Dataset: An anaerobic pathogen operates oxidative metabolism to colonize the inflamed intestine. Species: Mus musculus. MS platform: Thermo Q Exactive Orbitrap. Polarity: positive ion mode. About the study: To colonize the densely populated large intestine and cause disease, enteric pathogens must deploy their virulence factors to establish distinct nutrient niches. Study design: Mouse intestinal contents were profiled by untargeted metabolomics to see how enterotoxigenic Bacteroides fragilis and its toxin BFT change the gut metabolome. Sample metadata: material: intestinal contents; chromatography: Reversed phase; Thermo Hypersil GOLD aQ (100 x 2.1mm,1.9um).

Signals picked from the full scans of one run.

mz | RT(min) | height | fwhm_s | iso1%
84.081 | 0.04 | 2.5e7 | 2 | 6
84.081 | 0.05 | 2.6e7 | 1 | 6
84.081 | 0.06 | 2.5e7 | 1 | 0
84.081 | 0.08 | 2.5e7 | 2 | 0
84.081 | 0.11 | 2.4e7 | 1 | 0
84.081 | 0.11 | 2.4e7 | 2 | 0
84.081 | 0.14 | 2.6e7 | 2 | 6
84.081 | 0.16 | 2.5e7 | 2 | 0
84.081 | 0.17 | 2.5e7 | 1 | 0
84.081 | 0.18 | 2.5e7 | 3 | 7
84.081 | 0.23 | 2.6e7 | 4 | 6
84.081 | 0.27 | 2.4e7 | 1 | 0
84.081 | 0.28 | 2.6e7 | 1 | 0
84.081 | 0.29 | 2.5e7 | 2 | -
84.081 | 0.32 | 2.1e7 | 1 | 7
84.081 | 0.33 | 2.5e7 | 2 | 6
84.081 | 0.34 | 2.4e7 | 1 | 6
84.081 | 0.36 | 2.4e7 | 1 | 6
84.081 | 0.38 | 2.6e7 | 2 | 6
84.081 | 0.42 | 2.5e7 | 3 | 6
84.081 | 0.46 | 2.5e7 | 1 | 6
84.081 | 0.48 | 2.5e7 | 1 | -
84.081 | 0.49 | 2.5e7 | 3 | -
84.081 | 0.52 | 2.7e7 | 1 | 6
84.081 | 0.53 | 2.6e7 | 2 | 6
84.081 | 0.56 | 2.5e7 | 1 | 6
84.081 | 0.57 | 2.4e7 | 2 | 7
84.081 | 0.60 | 2.5e7 | 1 | 6
84.081 | 0.64 | 2.6e7 | 2 | 0
84.081 | 0.66 | 2.6e7 | 2 | 0
84.081 | 0.67 | 2.5e7 | 2 | 0
84.081 | 0.68 | 2.4e7 | 2 | 0
84.081 | 0.72 | 2.5e7 | 2 | -
84.081 | 0.78 | 2.4e7 | 2 | -
84.081 | 0.80 | 2.5e7 | 2 | 0
146.165 | 0.80 | 1.1e7 | 2 | -
84.081 | 0.81 | 2.3e7 | 1 | -
84.081 | 0.83 | 2.4e7 | 1 | -
84.081 | 0.84 | 2.4e7 | 4 | -
82.538 | 0.86 | 5.4e7 | 1 | 0
82.538 | 0.86 | 8.5e7 | 2 | -
73.532 | 0.86 | 4.8e7 | 1 | -
110.009 | 0.86 | 2.7e7 | 1 | -
151.035 | 0.87 | 4.4e7 | 1 | -
110.009 | 0.87 | 3.4e7 | 2 | -
94.045 | 0.87 | 1.7e7 | 1 | -
82.014 | 0.87 | 1.4e7 | 1 | -
125.986 | 0.87 | 1.2e7 | 1 | -
82.538 | 0.87 | 1.2e8 | 1 | 1
146.165 | 0.87 | 5.7e7 | 4 | 8
73.532 | 0.88 | 7.9e7 | 1 | -
82.014 | 0.88 | 2.5e7 | 1 | -
70.013 | 0.88 | 1.1e7 | 2 | -
74.032 | 0.88 | 1.0e7 | 2 | -
111.009 | 0.88 | 9.4e6 | 2 | -
82.538 | 0.89 | 1.8e8 | 1 | -
123.040 | 0.89 | 1.0e7 | 2 | 7
94.045 | 0.89 | 3.2e7 | 3 | -
74.531 | 0.89 | 1.3e7 | 2 | -
188.176 | 0.89 | 9.1e6 | 1 | -
91.543 | 0.90 | 9.5e6 | 3 | -
82.538 | 0.91 | 2.1e8 | 3 | 1
73.532 | 0.91 | 9.4e7 | 2 | 1
151.035 | 0.91 | 8.2e7 | 2 | 13
90.526 | 0.91 | 2.8e7 | 2 | -
83.038 | 0.91 | 2.8e7 | 5 | -
81.521 | 0.91 | 2.2e7 | 3 | 1
74.531 | 0.91 | 1.5e7 | 3 | -
74.032 | 0.91 | 1.2e7 | 3 | -
110.009 | 0.91 | 8.6e7 | 2 | 4
128.019 | 0.91 | 4.7e7 | 2 | 13
147.113 | 0.91 | 3.4e7 | 1 | -
83.536 | 0.91 | 3.2e7 | 4 | -
82.014 | 0.91 | 3.1e7 | 2 | 2
125.986 | 0.91 | 2.6e7 | 3 | -
100.025 | 0.91 | 2.2e7 | 4 | 2
84.960 | 0.91 | 1.5e7 | 4 | -
265.016 | 0.91 | 1.3e7 | 4 | 23
242.000 | 0.91 | 1.3e7 | 4 | 23
123.040 | 0.91 | 1.1e7 | 3 | 14
111.009 | 0.91 | 1.1e7 | 4 | -
223.989 | 0.91 | 9.3e6 | 5 | 25
83.039 | 0.92 | 2.5e7 | 4 | -
83.039 | 0.92 | 1.3e7 | 1 | -
130.086 | 0.92 | 1.2e7 | 1 | -
167.013 | 0.92 | 9.4e6 | 5 | 6
82.538 | 0.92 | 2.1e8 | 1 | 0
151.035 | 0.92 | 7.6e7 | 2 | 14
83.536 | 0.92 | 3.1e7 | 1 | -
82.014 | 0.92 | 2.6e7 | 2 | -
70.013 | 0.92 | 1.3e7 | 3 | -
110.009 | 0.93 | 7.1e7 | 2 | -
91.543 | 0.93 | 9.3e6 | 2 | -
94.045 | 0.93 | 3.3e7 | 2 | -
147.113 | 0.94 | 6.4e7 | 2 | 7
130.086 | 0.94 | 1.8e7 | 1 | 6
175.119 | 0.94 | 4.7e7 | 2 | -
82.538 | 0.95 | 1.1e8 | 2 | -
110.009 | 0.95 | 3.3e7 | 1 | -
90.977 | 0.97 | 1.4e7 | 1 | -
258.900 | 0.99 | 1.1e7 | 2 | -
90.977 | 1.00 | 2.0e7 | 3 | 1
175.119 | 1.00 | 4.6e7 | 3 | -
242.926 | 1.00 | 2.7e7 | 3 | 4
226.952 | 1.00 | 2.4e7 | 3 | 3
258.900 | 1.00 | 1.2e7 | 2 | 4
188.176 | 1.01 | 5.7e7 | 2 | 10
122.925 | 1.01 | 9.8e6 | 2 | -
162.617 | 1.01 | 1.6e7 | 1 | 15
302.244 | 1.02 | 3.7e7 | 2 | 15
265.112 | 1.02 | 1.9e7 | 2 | 12
104.107 | 1.03 | 2.3e8 | 1 | 0
114.066 | 1.03 | 1.9e7 | 1 | -
105.110 | 1.03 | 1.3e7 | 2 | 4
219.027 | 1.03 | 1.0e7 | 2 | 7
151.626 | 1.04 | 9.9e7 | 2 | 16
175.119 | 1.04 | 6.4e7 | 2 | 7
90.055 | 1.04 | 2.8e7 | 1 | 5
170.042 | 1.04 | 1.8e7 | 2 | 5
203.053 | 1.04 | 1.8e7 | 2 | 6
246.181 | 1.04 | 1.1e7 | 3 | 11
104.107 | 1.04 | 2.0e8 | 2 | 0
319.161 | 1.04 | 9.2e6 | 2 | 12
148.060 | 1.04 | 2.3e8 | 1 | 0
132.077 | 1.04 | 8.9e7 | 1 | -
90.055 | 1.04 | 3.8e7 | 2 | 3
172.119 | 1.04 | 1.1e7 | 2 | 7
203.150 | 1.04 | 1.0e7 | 2 | 8
130.050 | 1.05 | 3.2e7 | 2 | 5
120.066 | 1.05 | 1.5e7 | 3 | 5
84.045 | 1.05 | 1.2e7 | 3 | 6
147.077 | 1.05 | 9.1e6 | 3 | 5
227.125 | 1.05 | 6.8e7 | 2 | 9
134.045 | 1.05 | 1.9e7 | 3 | 5
149.064 | 1.05 | 1.3e7 | 2 | 15
146.118 | 1.06 | 1.2e8 | 1 | -
276.119 | 1.06 | 1.1e7 | 3 | 11
114.066 | 1.06 | 5.0e8 | 1 | 5
132.077 | 1.06 | 1.3e8 | 3 | 4
118.086 | 1.07 | 1.1e7 | 2 | -
255.098 | 1.07 | 1.5e7 | 2 | 12
147.121 | 1.07 | 1.2e7 | 2 | 5
161.092 | 1.08 | 2.9e7 | 2 | 7
148.133 | 1.08 | 1.7e7 | 2 | 7
269.113 | 1.08 | 1.1e7 | 3 | 11
116.071 | 1.08 | 1.4e8 | 3 | 6
189.123 | 1.08 | 2.5e7 | 3 | 9
176.092 | 1.09 | 2.4e7 | 3 | 8
131.118 | 1.10 | 3.0e7 | 1 | 8
244.093 | 1.10 | 2.4e7 | 2 | 10
112.050 | 1.10 | 1.3e7 | 5 | 5
118.086 | 1.10 | 1.1e8 | 1 | 6
101.060 | 1.11 | 1.9e7 | 2 | 6
100.076 | 1.11 | 1.3e7 | 2 | 7
256.082 | 1.11 | 6.4e7 | 3 | 12
124.039 | 1.11 | 1.0e7 | 3 | 7
118.086 | 1.12 | 1.2e8 | 2 | 5
202.082 | 1.12 | 1.6e7 | 3 | 8
141.066 | 1.12 | 7.8e7 | 1 | -
152.057 | 1.12 | 1.6e7 | 2 | 6
154.098 | 1.13 | 3.0e7 | 2 | 8
141.066 | 1.14 | 1.8e8 | 2 | 6
123.055 | 1.14 | 2.7e7 | 2 | 7
361.172 | 1.14 | 1.4e7 | 5 | 15
260.197 | 1.14 | 1.1e7 | 4 | 12
174.087 | 1.15 | 1.3e7 | 2 | 6
139.050 | 1.15 | 6.3e7 | 1 | 6
132.113 | 1.15 | 2.6e7 | 1 | 6
160.133 | 1.15 | 2.1e8 | 2 | 9
304.150 | 1.16 | 2.6e7 | 2 | 11
146.093 | 1.16 | 1.5e7 | 2 | 6
189.123 | 1.16 | 1.4e7 | 2 | 8
84.081 | 1.16 | 2.5e7 | 9 | -
126.136 | 1.17 | 3.4e7 | 1 | 10
118.086 | 1.17 | 1.6e8 | 2 | 6
72.081 | 1.17 | 2.3e7 | 1 | 5
132.113 | 1.17 | 2.2e7 | 3 | -
130.086 | 1.17 | 1.9e7 | 2 | 7
126.137 | 1.18 | 5.6e7 | 2 | 6
80.131 | 1.18 | 9.9e6 | 2 | 6
72.081 | 1.18 | 2.8e7 | 1 | 4
245.150 | 1.19 | 1.7e7 | 3 | 13
137.046 | 1.19 | 1.2e7 | 1 | -
137.046 | 1.22 | 3.4e7 | 1 | 6
118.086 | 1.22 | 2.7e7 | 1 | -
84.081 | 1.24 | 2.1e7 | 4 | -
124.039 | 1.25 | 2.9e7 | 2 | -
229.155 | 1.26 | 2.1e7 | 6 | 11
124.039 | 1.27 | 2.9e7 | 3 | -
84.081 | 1.30 | 2.2e7 | 2 | -
126.136 | 1.30 | 9.4e6 | 2 | -
150.058 | 1.30 | 1.6e7 | 2 | -
118.086 | 1.32 | 3.1e7 | 3 | 6
84.081 | 1.32 | 2.4e7 | 1 | -
84.081 | 1.33 | 2.4e7 | 7 | -
255.134 | 1.34 | 9.0e6 | 4 | 12
118.086 | 1.35 | 3.2e7 | 3 | -
124.039 | 1.36 | 3.0e7 | 2 | -
383.229 | 1.37 | 1.7e7 | 2 | 20
137.046 | 1.37 | 1.3e7 | 3 | -
